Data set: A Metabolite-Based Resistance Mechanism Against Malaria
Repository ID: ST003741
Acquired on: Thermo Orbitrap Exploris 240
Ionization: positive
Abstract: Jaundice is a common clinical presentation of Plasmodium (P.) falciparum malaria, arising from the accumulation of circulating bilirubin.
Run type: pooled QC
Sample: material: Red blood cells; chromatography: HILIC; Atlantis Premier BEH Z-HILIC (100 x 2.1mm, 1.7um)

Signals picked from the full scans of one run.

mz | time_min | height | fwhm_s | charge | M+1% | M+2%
81.921 | 9.64 | 3.3e5 | 9 | - | - | -
312.195 | 9.64 | 3.1e5 | 14 | - | - | -
410.165 | 9.64 | 2.9e5 | 8 | - | - | -
295.025 | 9.65 | 4.9e5 | 13 | - | - | -
503.200 | 9.65 | 4.8e5 | 11 | - | - | -
296.023 | 9.65 | 4.4e5 | 10 | - | - | -
88.075 | 9.65 | 2.7e5 | 6 | - | - | -
481.206 | 9.67 | 3.6e5 | 7 | - | - | -
624.712 | 9.67 | 3.2e5 | 8 | 2 | 44 | -
337.050 | 9.67 | 2.2e5 | 11 | - | - | -
854.329 | 9.68 | 4.8e5 | 9 | 2 | 61 | -
99.090 | 9.68 | 2.3e5 | 11 | - | - | -
759.339 | 9.68 | 2.2e5 | 6 | - | - | -
76.039 | 9.68 | 2.1e5 | 44 | - | - | -
541.114 | 9.68 | 1.8e5 | 9 | - | - | -
119.300 | 9.68 | 1.6e5 | 10 | - | - | -
132.102 | 9.70 | 4.4e5 | 49 | - | - | -
242.098 | 9.70 | 3.5e5 | 7 | - | - | -
152.036 | 9.70 | 2.8e5 | 7 | - | - | -
221.095 | 9.70 | 1.7e5 | 9 | - | - | -
79.590 | 9.70 | 1.7e5 | 6 | - | - | -
872.307 | 9.70 | 1.6e5 | 9 | - | - | -
543.112 | 9.70 | 1.4e5 | 9 | - | - | -
846.842 | 9.71 | 3.5e5 | 8 | - | - | -
119.302 | 9.71 | 3.4e5 | 8 | - | - | -
481.195 | 9.71 | 3.2e5 | 9 | - | - | -
237.090 | 9.71 | 2.0e5 | 10 | - | - | -
60.027 | 9.71 | 1.6e5 | 10 | - | - | -
265.102 | 9.73 | 4.5e5 | 13 | - | - | -
539.117 | 9.73 | 4.1e5 | 11 | - | - | -
734.778 | 9.73 | 4.1e5 | 11 | - | - | -
760.360 | 9.73 | 3.5e5 | 11 | - | - | -
768.213 | 9.73 | 3.4e5 | 9 | - | - | -
477.175 | 9.73 | 3.3e5 | 7 | - | - | -
336.052 | 9.73 | 2.0e5 | 14 | - | - | -
297.021 | 9.73 | 1.5e5 | 6 | - | - | -
726.290 | 9.73 | 1.4e5 | 7 | - | - | -
864.821 | 9.74 | 3.7e5 | 12 | - | - | -
856.332 | 9.74 | 3.2e5 | 11 | - | - | -
521.241 | 9.74 | 2.4e5 | 14 | - | - | -
302.114 | 9.74 | 2.2e5 | 7 | - | - | -
70.064 | 9.74 | 9.0e4 | 3 | - | - | -
740.283 | 9.76 | 4.2e5 | 12 | - | - | -
286.159 | 9.76 | 3.3e5 | 7 | - | - | -
247.128 | 9.76 | 1.8e5 | 4 | - | - | -
194.117 | 9.76 | 1.6e5 | 4 | - | - | -
759.266 | 9.78 | 3.8e5 | 4 | - | - | -
556.103 | 9.78 | 2.2e5 | 3 | - | - | -
555.106 | 9.78 | 1.8e5 | 3 | - | - | -
775.239 | 9.78 | 1.5e5 | 3 | - | - | -
261.131 | 9.78 | 1.2e5 | 7 | - | - | -
521.168 | 9.79 | 5.0e5 | 4 | - | - | -
537.142 | 9.79 | 2.2e5 | 4 | - | - | -
133.133 | 9.79 | 1.1e5 | 7 | - | - | -
317.007 | 9.79 | 1.0e5 | 5 | - | - | -
188.978 | 9.79 | 6.3e4 | 11 | - | - | -
299.043 | 9.81 | 3.0e5 | 6 | - | - | -
298.154 | 9.81 | 1.1e5 | 4 | - | - | -
132.077 | 9.81 | 9.8e4 | 18 | - | - | -
230.078 | 9.81 | 6.4e4 | 5 | - | - | -
315.017 | 9.81 | 5.8e4 | 3 | - | - | -
210.110 | 9.81 | 5.3e4 | 5 | - | - | -
139.119 | 9.81 | 5.3e4 | 12 | - | - | -
198.160 | 9.81 | 4.9e4 | 7 | - | - | -
406.131 | 9.82 | 1.7e5 | 6 | - | - | -
422.105 | 9.82 | 9.6e4 | 7 | - | - | -
280.187 | 9.82 | 8.7e4 | 12 | - | - | -
74.096 | 9.82 | 8.0e4 | 6 | - | - | -
374.301 | 9.82 | 7.2e4 | 7 | - | - | -
408.368 | 9.82 | 4.9e4 | 258 | - | - | -
192.123 | 9.82 | 4.5e4 | 17 | - | - | -
90.976 | 9.82 | 4.5e4 | 13 | - | - | -
203.113 | 9.82 | 3.7e4 | 5 | - | - | -
210.196 | 9.84 | 9.9e4 | 153 | - | - | -
352.245 | 9.84 | 4.3e4 | 7 | - | - | -
194.117 | 9.85 | 4.6e5 | 22 | - | - | -
118.086 | 9.85 | 4.6e5 | 8 | - | - | -
130.159 | 9.85 | 4.2e5 | 9 | - | - | -
113.107 | 9.85 | 4.1e5 | 27 | - | - | -
139.123 | 9.85 | 2.5e5 | 19 | - | - | -
72.081 | 9.85 | 2.5e5 | 16 | - | - | -
368.219 | 9.85 | 1.1e5 | 9 | 1 | 19 | -
69.045 | 9.85 | 8.5e4 | 196 | - | - | -
159.149 | 9.85 | 6.4e4 | 119 | - | - | -
190.979 | 9.85 | 5.2e4 | 148 | - | - | -
384.150 | 9.85 | 5.2e4 | 7 | - | - | -
248.112 | 9.85 | 4.4e4 | 12 | - | - | -
200.944 | 9.85 | 4.1e4 | 6 | - | - | -
87.091 | 9.85 | 4.0e4 | 44 | - | - | -
132.102 | 9.87 | 2.9e5 | 13 | - | - | -
130.049 | 9.87 | 1.1e5 | 4 | - | - | -
143.154 | 9.87 | 8.5e4 | 121 | - | - | -
75.093 | 9.87 | 4.7e4 | 11 | - | - | -
125.107 | 9.87 | 4.6e4 | 115 | - | - | -
228.268 | 9.87 | 4.0e4 | 258 | - | - | -
250.177 | 9.87 | 4.0e4 | 21 | - | - | -
76.039 | 9.88 | 3.2e5 | 10 | - | - | -
146.165 | 9.88 | 3.1e5 | 7 | - | - | -
162.112 | 9.88 | 1.1e5 | 8 | - | - | -
97.076 | 9.88 | 8.6e4 | 480 | - | - | -
312.191 | 9.88 | 6.7e4 | 6 | - | - | -
221.103 | 9.88 | 4.9e4 | 6 | - | - | -
191.040 | 9.90 | 4.8e5 | 4 | - | - | -
203.223 | 9.90 | 2.5e5 | 18 | - | - | -
217.104 | 9.90 | 1.1e5 | 45 | - | - | -
417.221 | 9.90 | 6.0e4 | 5 | - | - | -
189.052 | 9.90 | 5.3e4 | 25 | - | - | -
257.172 | 9.90 | 5.1e4 | 6 | - | - | -
237.077 | 9.90 | 4.0e4 | 5 | - | - | -
247.108 | 9.91 | 4.4e5 | 12 | - | - | -
129.102 | 9.91 | 2.3e5 | 22 | - | - | -
271.981 | 9.91 | 5.2e4 | 15 | - | - | -
265.080 | 9.91 | 4.3e4 | 14 | - | - | -
419.713 | 9.91 | 4.3e4 | 14 | - | - | -
95.060 | 9.91 | 4.0e4 | 6 | - | - | -
154.134 | 9.93 | 3.0e5 | 13 | 1 | 10 | -
472.239 | 9.93 | 9.2e4 | 9 | 1 | 22 | -
360.362 | 9.93 | 4.9e4 | 154 | - | - | -
207.014 | 9.95 | 2.0e5 | 12 | - | - | -
147.079 | 9.95 | 1.5e5 | 11 | - | - | -
375.065 | 9.95 | 5.6e4 | 11 | - | - | -
232.165 | 9.95 | 5.1e4 | 6 | - | - | -
241.154 | 9.95 | 4.7e4 | 34 | - | - | -
114.066 | 9.96 | 3.0e5 | 18 | 1 | 6 | -
112.095 | 9.96 | 6.9e4 | 152 | - | - | -
527.142 | 9.96 | 5.4e4 | 7 | - | - | -
182.981 | 9.96 | 4.5e4 | 18 | - | - | -
570.457 | 9.96 | 3.9e4 | 66 | - | - | -
90.055 | 9.98 | 2.2e5 | 11 | - | - | -
244.022 | 9.98 | 1.1e5 | 10 | - | - | -
198.118 | 9.98 | 8.7e4 | 12 | - | - | -
262.128 | 9.98 | 8.4e4 | 6 | - | - | -
351.060 | 9.98 | 7.5e4 | 8 | - | - | -
233.078 | 9.98 | 6.6e4 | 36 | - | - | -
153.066 | 9.98 | 6.3e4 | 6 | - | - | -
226.050 | 9.98 | 5.6e4 | 12 | - | - | -
270.192 | 9.98 | 4.9e4 | 9 | - | - | -
707.148 | 9.98 | 4.5e4 | 8 | - | - | -
395.240 | 9.98 | 4.3e4 | 7 | - | - | -
234.121 | 9.99 | 3.8e5 | 6 | 1 | 12 | -
385.175 | 9.99 | 3.4e5 | 7 | 1 | 16 | -
371.047 | 9.99 | 2.9e5 | 7 | - | - | -
372.044 | 9.99 | 2.9e5 | 7 | 1 | 10 | -
148.073 | 9.99 | 2.5e5 | 7 | - | - | -
315.127 | 9.99 | 2.4e5 | 6 | 1 | 11 | -
350.062 | 9.99 | 2.3e5 | 7 | 1 | 10 | -
252.144 | 9.99 | 2.3e5 | 9 | 1 | 11 | -
495.134 | 9.99 | 2.2e5 | 6 | - | - | -
349.065 | 9.99 | 2.0e5 | 9 | - | - | -
151.047 | 9.99 | 1.9e5 | 6 | - | - | -
496.131 | 9.99 | 1.8e5 | 5 | - | - | -
152.032 | 9.99 | 1.8e5 | 6 | - | - | -
245.020 | 9.99 | 1.5e5 | 10 | - | - | -
477.161 | 9.99 | 1.4e5 | 6 | 1 | 16 | -
337.109 | 9.99 | 1.3e5 | 6 | - | - | -
359.091 | 9.99 | 1.2e5 | 8 | - | - | -
518.113 | 9.99 | 1.1e5 | 6 | - | - | -
373.042 | 9.99 | 1.0e5 | 8 | - | - | -
540.095 | 9.99 | 1.0e5 | 6 | 1 | 34 | -
167.021 | 9.99 | 9.8e4 | 6 | - | - | -
293.084 | 9.99 | 9.3e4 | 7 | - | - | -
517.115 | 9.99 | 7.7e4 | 7 | - | - | -
497.128 | 9.99 | 7.7e4 | 6 | - | - | -
499.143 | 9.99 | 7.3e4 | 6 | - | - | -
388.018 | 9.99 | 7.2e4 | 6 | - | - | -
685.166 | 9.99 | 7.2e4 | 6 | - | - | -
387.021 | 9.99 | 7.2e4 | 7 | - | - | -
249.001 | 9.99 | 6.5e4 | 10 | - | - | -
371.195 | 9.99 | 6.3e4 | 5 | - | - | -
686.165 | 9.99 | 6.2e4 | 6 | - | - | -
708.146 | 9.99 | 5.7e4 | 8 | - | - | -
246.018 | 9.99 | 5.6e4 | 11 | - | - | -
505.160 | 9.99 | 5.5e4 | 6 | - | - | -
721.100 | 9.99 | 4.8e4 | 6 | - | - | -
720.102 | 9.99 | 4.4e4 | 7 | - | - | -
519.110 | 9.99 | 4.4e4 | 4 | - | - | -
109.076 | 9.99 | 3.9e4 | 18 | - | - | -
496.420 | 9.99 | 3.8e4 | 86 | - | - | -
168.006 | 9.99 | 3.7e4 | 6 | - | - | -
101.071 | 10.01 | 2.4e5 | 7 | - | - | -
331.092 | 10.01 | 1.2e5 | 6 | - | - | -
539.098 | 10.01 | 8.2e4 | 9 | 2 | 68 | -
682.158 | 10.01 | 6.6e4 | 6 | - | - | -
293.145 | 10.01 | 5.7e4 | 6 | - | - | -
503.173 | 10.01 | 5.2e4 | 9 | - | - | -
171.076 | 10.01 | 4.5e4 | 7 | - | - | -
346.056 | 10.02 | 1.6e5 | 7 | - | - | -
492.125 | 10.02 | 1.5e5 | 6 | - | - | -
514.107 | 10.02 | 1.3e5 | 7 | 1 | 17 | -
191.114 | 10.02 | 8.1e4 | 8 | - | - | -
334.337 | 10.02 | 5.0e4 | 148 | - | - | -
306.939 | 10.02 | 4.9e4 | 6 | - | - | -
130.053 | 10.02 | 3.9e4 | 6 | - | - | -
147.083 | 10.02 | 3.8e4 | 7 | - | - | -
414.044 | 10.02 | 3.7e4 | 6 | - | - | -
379.031 | 10.02 | 3.7e4 | 6 | - | - | -
245.993 | 10.04 | 2.1e5 | 5 | - | - | -
290.965 | 10.04 | 7.5e4 | 6 | - | - | -
74.098 | 10.04 | 6.0e4 | 4 | - | - | -
270.983 | 10.07 | 4.4e4 | 14 | - | - | -
352.117 | 10.08 | 4.4e4 | 6 | - | - | -
130.159 | 10.10 | 4.0e5 | 10 | - | - | -
90.055 | 10.11 | 2.1e5 | 95 | - | - | -
167.013 | 10.11 | 1.9e5 | 28 | - | - | -
132.102 | 10.13 | 2.7e5 | 53 | - | - | -
144.138 | 10.15 | 6.8e4 | 155 | - | - | -
115.123 | 10.16 | 4.0e5 | 66 | - | - | -
182.165 | 10.16 | 1.6e5 | 150 | - | - | -
256.968 | 10.16 | 3.9e4 | 6 | - | - | -
194.117 | 10.18 | 4.4e5 | 24 | - | - | -
139.123 | 10.18 | 2.3e5 | 184 | - | - | -
191.139 | 10.18 | 1.2e5 | 8 | - | - | -
230.007 | 10.18 | 6.0e4 | 9 | - | - | -
347.034 | 10.18 | 5.2e4 | 7 | - | - | -
177.024 | 10.19 | 4.2e5 | 9 | 1 | 4 | -
72.081 | 10.19 | 2.5e5 | 18 | - | - | -
192.998 | 10.19 | 1.5e5 | 9 | - | - | -
344.013 | 10.19 | 1.3e5 | 6 | - | - | -
322.031 | 10.19 | 1.2e5 | 6 | - | - | -
321.033 | 10.19 | 1.2e5 | 7 | - | - | -
343.015 | 10.19 | 1.2e5 | 7 | - | - | -
331.060 | 10.19 | 1.0e5 | 6 | - | - | -
303.061 | 10.19 | 8.2e4 | 7 | - | - | -
199.121 | 10.19 | 7.7e4 | 8 | - | - | -
345.011 | 10.19 | 6.5e4 | 4 | - | - | -
434.127 | 10.19 | 5.5e4 | 6 | - | - | -
497.051 | 10.19 | 5.2e4 | 6 | - | - | -
323.029 | 10.19 | 4.9e4 | 7 | - | - | -
198.129 | 10.19 | 4.6e4 | 7 | - | - | -
485.095 | 10.19 | 4.4e4 | 6 | - | - | -
234.986 | 10.19 | 4.2e4 | 5 | - | - | -
325.043 | 10.19 | 4.1e4 | 7 | - | - | -
498.048 | 10.19 | 4.1e4 | 5 | - | - | -
453.087 | 10.19 | 3.7e4 | 6 | - | - | -
87.055 | 10.21 | 2.8e5 | 7 | - | - | -
284.106 | 10.21 | 1.7e5 | 7 | - | - | -
252.144 | 10.21 | 1.0e5 | 7 | - | - | -
155.043 | 10.21 | 8.8e4 | 6 | - | - | -
171.016 | 10.21 | 6.9e4 | 5 | - | - | -
116.034 | 10.21 | 5.3e4 | 7 | - | - | -
283.110 | 10.21 | 4.5e4 | 7 | - | - | -
198.117 | 10.21 | 4.4e4 | 10 | - | - | -
701.362 | 10.21 | 4.0e4 | 16 | 2 | 42 | -
318.025 | 10.22 | 9.4e4 | 5 | - | - | -
231.977 | 10.22 | 7.3e4 | 4 | - | - | -
291.014 | 10.22 | 6.7e4 | 5 | - | - | -
231.005 | 10.22 | 5.8e4 | 9 | - | - | -
118.086 | 10.24 | 4.9e5 | 94 | - | - | -
88.039 | 10.24 | 6.4e4 | 9 | - | - | -
247.108 | 10.25 | 3.0e5 | 5 | 1 | 11 | -
154.134 | 10.25 | 1.6e5 | 9 | - | - | -
277.062 | 10.25 | 7.9e4 | 7 | - | - | -
537.194 | 10.25 | 7.2e4 | 6 | - | - | -
294.023 | 10.25 | 6.6e4 | 7 | - | - | -
104.107 | 10.25 | 5.9e4 | 14 | - | - | -
504.211 | 10.25 | 4.4e4 | 7 | - | - | -
317.002 | 10.25 | 4.3e4 | 7 | - | - | -
520.185 | 10.25 | 3.8e4 | 6 | - | - | -
146.165 | 10.27 | 3.4e5 | 31 | 1 | 9 | -
83.060 | 10.27 | 1.9e5 | 107 | - | - | -
110.057 | 10.27 | 1.3e5 | 7 | - | - | -
237.083 | 10.27 | 8.7e4 | 6 | - | - | -
173.078 | 10.27 | 8.1e4 | 57 | - | - | -
368.219 | 10.27 | 7.6e4 | 25 | - | - | -
207.975 | 10.27 | 5.9e4 | 7 | - | - | -
700.861 | 10.27 | 5.8e4 | 13 | - | - | -
316.005 | 10.27 | 5.7e4 | 7 | - | - | -
365.105 | 10.27 | 5.4e4 | 7 | - | - | -
253.264 | 10.27 | 4.2e4 | 234 | - | - | -
129.102 | 10.28 | 1.8e5 | 49 | - | - | -
150.014 | 10.28 | 5.0e4 | 7 | - | - | -
230.955 | 10.28 | 4.1e4 | 7 | - | - | -
245.113 | 10.38 | 1.1e5 | 9 | 1 | 11 | -
144.982 | 10.41 | 5.9e4 | 16 | - | - | -
255.101 | 10.42 | 4.3e5 | 7 | 1 | 9 | 5
118.122 | 10.42 | 5.9e4 | 197 | - | - | -
189.134 | 10.44 | 1.1e5 | 6 | - | - | -
195.154 | 10.45 | 1.0e5 | 6 | - | - | -
247.058 | 10.47 | 9.6e4 | 6 | - | - | -
593.345 | 10.50 | 6.0e4 | 17 | 1 | 23 | -
384.187 | 10.52 | 1.2e5 | 7 | 1 | 19 | -
303.883 | 10.53 | 2.3e5 | 4 | - | - | -
470.811 | 10.53 | 2.0e5 | 4 | - | - | -
511.838 | 10.53 | 1.3e5 | 4 | - | - | -
90.091 | 10.53 | 1.2e5 | 126 | - | - | -
535.838 | 10.53 | 1.1e5 | 4 | - | - | -
116.107 | 10.53 | 1.0e5 | 121 | - | - | -
492.816 | 10.53 | 9.7e4 | 4 | - | - | -
512.822 | 10.53 | 8.2e4 | 4 | - | - | -
393.339 | 10.53 | 7.1e4 | 50 | - | - | -
158.961 | 10.53 | 6.3e4 | 6 | - | - | -
453.784 | 10.53 | 5.5e4 | 5 | - | - | -
488.822 | 10.53 | 5.5e4 | 5 | - | - | -
487.838 | 10.53 | 5.3e4 | 4 | - | - | -
186.956 | 10.53 | 4.6e4 | 7 | - | - | -
199.988 | 10.53 | 4.3e4 | 6 | - | - | -
194.117 | 10.58 | 3.6e5 | 6 | - | - | -
593.846 | 10.58 | 4.8e4 | 17 | - | - | -
323.145 | 10.61 | 3.5e5 | 7 | 1 | 13 | -
146.165 | 10.61 | 1.1e5 | 6 | - | - | -
344.091 | 10.61 | 1.0e5 | 7 | 1 | 14 | -
365.105 | 10.61 | 6.4e4 | 7 | - | - | -
433.092 | 10.61 | 5.5e4 | 6 | - | - | -
345.126 | 10.61 | 4.0e4 | 6 | - | - | -
427.075 | 10.61 | 3.8e4 | 6 | - | - | -
322.106 | 10.62 | 4.1e4 | 6 | - | - | -
388.317 | 10.62 | 4.0e4 | 53 | - | - | -
88.075 | 10.69 | 2.4e5 | 124 | - | - | -
239.117 | 10.69 | 5.9e4 | 7 | - | - | -
217.062 | 10.69 | 5.4e4 | 6 | - | - | -
185.989 | 10.69 | 4.2e4 | 28 | - | - | -
240.137 | 10.70 | 5.5e4 | 6 | - | - | -
194.117 | 10.72 | 3.7e5 | 6 | - | - | -
274.092 | 10.73 | 4.7e5 | 7 | 1 | 12 | -
130.159 | 10.73 | 4.0e5 | 64 | - | - | -
314.084 | 10.73 | 9.7e4 | 7 | - | - | -
292.102 | 10.73 | 9.5e4 | 7 | - | - | -
375.223 | 10.75 | 3.7e5 | 8 | 1 | 16 | -
159.076 | 10.82 | 2.3e5 | 7 | 1 | 6 | -
198.085 | 10.82 | 1.5e5 | 5 | - | - | -
348.070 | 10.87 | 3.2e5 | 17 | 1 | 11 | -
112.087 | 10.91 | 1.4e5 | 11 | - | - | -
203.150 | 10.93 | 4.8e5 | 6 | 1 | 8 | -
194.117 | 10.93 | 3.9e5 | 11 | - | - | -
148.056 | 10.93 | 5.2e4 | 7 | - | - | -
132.102 | 10.95 | 2.4e5 | 4 | - | - | -
252.144 | 10.95 | 6.4e4 | 8 | - | - | -
283.143 | 10.95 | 6.3e4 | 9 | - | - | -
312.116 | 10.95 | 4.8e4 | 6 | - | - | -
218.124 | 10.96 | 1.4e5 | 6 | - | - | -
374.301 | 10.96 | 1.3e5 | 14 | 1 | 23 | -
353.028 | 10.96 | 8.3e4 | 7 | - | - | -
246.004 | 10.96 | 7.9e4 | 8 | - | - | -
524.282 | 10.96 | 3.8e4 | 8 | - | - | -
84.044 | 10.98 | 4.7e5 | 7 | 1 | 5 | -
102.055 | 10.98 | 3.2e5 | 7 | - | - | -
351.033 | 10.98 | 2.0e5 | 7 | - | - | -
192.024 | 10.98 | 1.7e5 | 8 | - | - | -
352.031 | 10.98 | 1.6e5 | 7 | - | - | -
495.077 | 10.98 | 1.4e5 | 6 | 1 | 18 | -
146.165 | 10.98 | 1.3e5 | 8 | - | - | -
333.060 | 10.98 | 1.0e5 | 7 | - | - | -
246.977 | 10.98 | 9.3e4 | 8 | - | - | -
517.059 | 10.98 | 8.9e4 | 6 | - | - | -
348.025 | 10.98 | 8.3e4 | 7 | - | - | -
147.076 | 10.98 | 8.3e4 | 7 | - | - | -
374.012 | 10.98 | 8.0e4 | 7 | - | - | -
227.034 | 10.98 | 8.0e4 | 8 | - | - | -
373.015 | 10.98 | 7.8e4 | 7 | - | - | -
245.006 | 10.98 | 7.2e4 | 8 | - | - | -
351.158 | 10.98 | 6.7e4 | 7 | - | - | -
154.134 | 10.98 | 6.2e4 | 8 | - | - | -
135.066 | 10.98 | 6.1e4 | 6 | - | - | -
263.082 | 10.98 | 6.0e4 | 6 | - | - | -
231.097 | 10.98 | 5.2e4 | 14 | - | - | -
277.062 | 10.98 | 4.3e4 | 7 | - | - | -
132.077 | 10.99 | 7.2e4 | 7 | - | - | -
207.998 | 10.99 | 6.5e4 | 10 | - | - | -
122.081 | 10.99 | 4.7e4 | 11 | - | - | -
249.985 | 10.99 | 4.3e4 | 9 | - | - | -
89.107 | 10.99 | 4.3e4 | 11 | - | - | -
184.181 | 11.01 | 2.3e5 | 117 | - | - | -
233.160 | 11.01 | 7.3e4 | 5 | - | - | -
134.117 | 11.01 | 5.7e4 | 106 | - | - | -
272.233 | 11.01 | 3.9e4 | 29 | - | - | -
132.102 | 11.02 | 2.5e5 | 38 | - | - | -
216.207 | 11.02 | 6.9e4 | 11 | - | - | -
194.117 | 11.04 | 3.8e5 | 29 | - | - | -
470.109 | 11.04 | 9.6e4 | 9 | 1 | 21 | -
397.205 | 11.05 | 4.5e4 | 7 | - | - | -
238.045 | 11.08 | 8.5e4 | 5 | - | - | -
198.052 | 11.08 | 5.5e4 | 6 | - | - | -
170.165 | 11.18 | 8.0e4 | 10 | - | - | -
375.321 | 11.25 | 1.7e5 | 95 | - | - | -
369.076 | 11.25 | 8.7e4 | 6 | - | - | -
392.152 | 11.25 | 6.0e4 | 6 | - | - | -
115.123 | 11.27 | 3.6e5 | 45 | - | - | -
185.988 | 11.27 | 4.2e4 | 37 | - | - | -
130.159 | 11.28 | 3.7e5 | 4 | - | - | -
346.047 | 11.30 | 1.3e5 | 7 | 1 | 10 | -
352.054 | 11.30 | 7.8e4 | 8 | - | - | -
409.154 | 11.30 | 5.6e4 | 7 | - | - | -
365.008 | 11.30 | 5.0e4 | 7 | - | - | -
402.029 | 11.30 | 4.8e4 | 6 | - | - | -
179.048 | 11.30 | 3.9e4 | 6 | - | - | -
368.028 | 11.30 | 3.8e4 | 7 | - | - | -
287.244 | 11.31 | 3.5e5 | 7 | 1 | 16 | -
615.174 | 11.31 | 8.4e4 | 6 | - | - | -
309.089 | 11.31 | 6.5e4 | 7 | - | - | -
364.010 | 11.31 | 5.9e4 | 7 | - | - | -
637.156 | 11.31 | 4.6e4 | 6 | - | - | -
346.038 | 11.31 | 3.8e4 | 7 | - | - | -
206.152 | 11.33 | 3.1e5 | 4 | - | - | -
385.992 | 11.35 | 3.9e4 | 8 | - | - | -
83.060 | 11.38 | 1.5e5 | 4 | - | - | -
252.107 | 11.45 | 1.0e5 | 6 | - | - | -
708.510 | 11.45 | 5.8e4 | 48 | - | - | -
323.145 | 11.45 | 4.3e4 | 6 | - | - | -
205.154 | 11.45 | 3.8e4 | 6 | - | - | -
309.129 | 11.47 | 1.5e5 | 6 | 1 | 13 | -
